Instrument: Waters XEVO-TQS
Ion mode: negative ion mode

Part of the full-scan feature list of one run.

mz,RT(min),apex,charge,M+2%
294.425,2.92,2.6e6,-,-
203.198,2.92,2.5e6,-,-
339.557,2.92,2.3e6,-,-
214.146,2.92,2.3e6,-,-
365.355,2.92,1.6e6,-,-
212.993,2.96,1.2e7,-,-
213.121,2.96,1.0e7,-,-
116.512,2.96,9.1e6,-,-
215.170,2.96,7.8e6,-,-
150.957,2.96,6.5e6,-,-
213.185,2.96,5.5e6,-,-
201.150,2.96,4.2e6,-,-
303.516,2.96,2.4e6,-,-
305.628,2.96,1.8e6,-,-
212.609,3.01,1.4e7,-,-
116.961,3.01,1.2e7,-,-
215.106,3.01,1.1e7,-,-
140.521,3.01,8.8e6,-,-
217.347,3.01,7.5e6,-,-
141.353,3.01,5.6e6,-,-
201.278,3.01,4.7e6,-,-
312.542,3.01,4.3e6,-,-
201.022,3.01,4.2e6,-,-
215.234,3.01,3.8e6,-,-
312.350,3.01,3.6e6,-,-
208.128,3.01,3.3e6,-,-
305.948,3.01,2.9e6,-,-
312.670,3.01,2.8e6,-,-
314.398,3.01,2.5e6,-,-
200.445,3.01,2.5e6,-,-
305.884,3.01,2.3e6,-,-
314.718,3.01,2.2e6,-,-
313.054,3.01,2.2e6,-,-
146.539,3.01,1.9e6,-,-
305.372,3.01,1.8e6,-,-
179.511,3.01,1.8e6,-,-
217.219,3.05,1.3e7,-,-
212.545,3.05,1.3e7,-,-
140.713,3.05,1.2e7,-,-
214.402,3.05,1.2e7,-,-
